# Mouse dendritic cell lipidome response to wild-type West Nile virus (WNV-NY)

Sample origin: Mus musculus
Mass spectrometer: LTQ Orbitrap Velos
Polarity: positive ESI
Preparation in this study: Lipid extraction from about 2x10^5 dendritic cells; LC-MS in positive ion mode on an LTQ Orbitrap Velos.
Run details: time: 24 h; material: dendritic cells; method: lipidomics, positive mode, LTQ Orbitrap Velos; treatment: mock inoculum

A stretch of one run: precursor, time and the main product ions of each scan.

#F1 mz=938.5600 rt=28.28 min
659.362 / 100%, 318.124 / 99%, 660.517 / 88%, 720.309 / 80%, 903.537 / 73%, 882.460 / 73%, 920.686 / 54%, 820.001 / 53%, 379.004 / 50%, 917.200 / 43%, 878.715 / 40%, 682.779 / 39%, 382.243 / 35%, 708.756 / 33%, 861.707 / 32%, 552.304 / 29%, 496.172 / 28%, 906.291 / 27%, 488.391 / 26%, 697.694 / 25%, 600.641 / 23%, 544.302 / 22%

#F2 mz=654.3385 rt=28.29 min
184.075 / 100%, 185.079 / 26%, 186.079 / 10%, 166.994 / 2%, 352.083 / 1%, 451.461 / 1%, 103.917 / 1%, 244.896 / 1%, 464.337 / 1%, 141.911 / 1%, 216.990 / 1%, 166.051 / 1%, 283.263 / 1%, 233.122 / 1%, 627.037 / 1%

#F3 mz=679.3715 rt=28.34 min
550.261 / 100%, 494.188 / 76%, 661.325 / 51%, 662.543 / 49%, 438.234 / 31%, 400.296 / 26%, 623.491 / 26%, 382.243 / 24%, 567.367 / 21%, 647.362 / 16%, 648.397 / 15%, 219.211 / 15%, 591.508 / 15%, 563.225 / 15%, 485.346 / 14%, 549.323 / 13%, 421.281 / 13%, 184.075 / 13%, 670.398 / 12%, 621.311 / 12%, 423.229 / 11%, 505.426 / 11%

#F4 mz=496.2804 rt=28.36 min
479.442 / 100%, 478.395 / 21%, 302.244 / 14%, 216.996 / 13%, 226.146 / 12%, 424.490 / 5%, 355.357 / 5%, 184.114 / 4%, 406.406 / 4%, 480.210 / 2%, 283.197 / 2%, 423.465 / 2%, 439.430 / 1%, 477.347 / 1%, 405.392 / 1%, 422.477 / 1%, 440.271 / 1%, 451.335 / 1%, 486.980 / 1%, 219.166 / 1%

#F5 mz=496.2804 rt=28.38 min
479.451 / 100%, 478.374 / 20%, 302.289 / 15%, 217.003 / 12%, 226.160 / 9%, 355.422 / 5%, 424.458 / 5%, 313.285 / 3%, 406.442 / 3%, 184.081 / 3%, 440.278 / 2%, 488.387 / 2%, 451.492 / 1%, 480.377 / 1%, 461.415 / 1%, 290.075 / 1%, 439.193 / 1%, 405.242 / 1%

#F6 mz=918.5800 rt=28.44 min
639.259 / 100%, 638.305 / 64%, 637.486 / 31%, 901.590 / 29%, 311.254 / 12%, 900.255 / 7%, 583.204 / 6%, 854.353 / 4%, 485.516 / 3%, 353.430 / 3%, 582.548 / 3%, 628.351 / 3%, 264.092 / 2%, 659.297 / 2%, 356.184 / 2%, 439.706 / 2%, 883.101 / 2%, 388.925 / 2%, 532.367 / 2%, 282.259 / 2%, 860.652 / 2%, 336.243 / 2%

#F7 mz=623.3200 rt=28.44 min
623.324 / 100%, 434.162 / 29%, 433.159 / 16%, 435.165 / 13%, 147.118 / 4%, 245.000 / 4%, 378.100 / 3%, 377.096 / 3%, 148.122 / 2%, 295.113 / 2%, 296.115 / 2%, 189.166 / 2%, 321.032 / 1%, 379.103 / 1%, 239.051 / 1%, 223.054 / 1%, 246.003 / 1%, 566.260 / 1%, 190.168 / 1%, 240.053 / 1%, 322.035 / 1%, 279.118 / 1%

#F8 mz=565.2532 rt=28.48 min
509.205 / 100%, 335.141 / 19%, 271.212 / 11%, 556.541 / 9%, 453.098 / 7%, 547.557 / 7%, 279.076 / 6%, 281.217 / 5%, 283.302 / 5%, 309.376 / 5%, 215.148 / 4%, 241.226 / 4%, 178.965 / 3%, 284.164 / 3%, 548.429 / 2%, 327.377 / 2%, 185.081 / 1%, 299.340 / 1%, 243.224 / 1%, 213.098 / 1%, 510.179 / 1%, 159.084 / 1%

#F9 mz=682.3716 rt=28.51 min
581.249 / 100%, 525.185 / 35%, 393.090 / 21%, 637.314 / 12%, 337.027 / 8%, 469.118 / 4%, 228.198 / 4%, 130.088 / 2%, 230.227 / 2%, 101.128 / 2%, 379.469 / 2%, 291.818 / 2%, 429.322 / 2%, 147.075 / 2%, 511.521 / 2%, 520.239 / 2%, 333.831 / 2%, 309.369 / 2%, 113.955 / 2%

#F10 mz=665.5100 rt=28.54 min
648.604 / 100%, 656.847 / 78%, 291.186 / 38%, 233.073 / 37%, 349.172 / 29%, 407.216 / 26%, 647.612 / 26%, 175.066 / 23%, 473.839 / 23%, 444.803 / 20%, 502.720 / 19%, 589.881 / 19%, 609.439 / 17%, 415.721 / 16%, 262.290 / 16%, 358.063 / 15%, 465.283 / 14%, 621.221 / 14%, 531.902 / 11%, 608.451 / 11%, 503.357 / 10%, 607.622 / 10%

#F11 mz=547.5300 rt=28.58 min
529.503 / 100%, 530.420 / 84%, 280.182 / 78%, 311.350 / 36%, 268.242 / 34%, 515.425 / 22%, 491.236 / 19%, 319.398 / 17%, 511.506 / 17%, 283.299 / 14%, 275.337 / 12%, 487.258 / 11%, 431.847 / 11%, 237.185 / 10%, 501.531 / 10%, 502.185 / 10%, 475.382 / 9%, 261.241 / 9%, 538.724 / 8%, 245.181 / 8%, 407.950 / 8%, 531.311 / 8%

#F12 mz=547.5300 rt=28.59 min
280.353 / 100%, 529.432 / 58%, 530.573 / 58%, 311.344 / 28%, 491.421 / 23%, 268.277 / 22%, 515.792 / 17%, 436.771 / 15%, 241.232 / 14%, 514.373 / 11%, 487.524 / 9%, 489.429 / 8%, 517.241 / 8%, 240.082 / 7%, 307.258 / 7%, 273.290 / 6%, 255.180 / 6%, 518.450 / 6%, 483.795 / 6%, 501.565 / 6%, 475.450 / 6%, 503.263 / 5%
